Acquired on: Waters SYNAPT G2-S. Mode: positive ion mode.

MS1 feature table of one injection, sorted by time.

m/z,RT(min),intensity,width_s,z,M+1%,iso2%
733.5431,23.14,5.2e2,29,-,-,-
831.6682,23.22,8.3e2,29,-,-,-
703.4111,23.22,7.4e2,41,-,-,-
705.4957,23.22,6.3e2,32,-,-,-
691.4826,23.22,5.8e2,78,-,-,-
789.5941,23.22,4.8e2,66,-,-,-
796.7348,23.22,4.7e2,90,-,-,-
207.1852,23.22,4.4e2,42,-,-,-
813.5986,23.28,8.6e2,164,-,-,-
239.1483,23.28,7.3e2,62,-,-,-
783.1468,23.28,6.8e2,144,-,-,-
413.2600,23.28,6.6e2,29,-,-,-
836.5923,23.28,6.2e2,54,-,-,-
250.0933,23.28,6.1e2,198,-,-,-
703.4966,23.28,4.4e2,58,-,-,-
318.2799,23.36,7.5e2,81,-,-,-
669.6228,23.36,5.0e2,29,-,-,-
717.5050,23.36,5.0e2,25,-,-,-
379.1335,23.36,4.5e2,25,-,-,-
549.4830,23.36,4.1e2,29,-,-,-
287.1245,23.36,4.0e2,61,-,-,-
845.7053,23.42,1.3e3,25,1,32,-
689.1973,23.42,8.5e2,112,-,-,-
836.2183,23.42,7.2e2,29,-,-,-
320.2940,23.42,6.6e2,127,-,-,-
166.1336,23.42,4.6e2,24,-,-,-
290.2099,23.42,4.3e2,37,-,-,-
661.4653,23.42,4.3e2,46,-,-,-
776.6064,23.42,3.8e2,37,-,-,-
832.6262,23.42,3.5e2,37,-,-,-
509.3579,23.50,9.0e2,86,-,-,-
307.1997,23.50,7.0e2,164,-,-,-
775.6145,23.50,6.9e2,156,-,-,-
746.5489,23.50,5.7e2,73,-,-,-
605.3920,23.50,5.7e2,74,-,-,-
129.1028,23.50,5.5e2,79,-,-,-
371.0632,23.50,4.6e2,66,-,-,-
370.3855,23.50,4.5e2,29,-,-,-
846.6549,23.50,3.9e2,37,-,-,-
188.1277,23.50,3.7e2,24,-,-,-
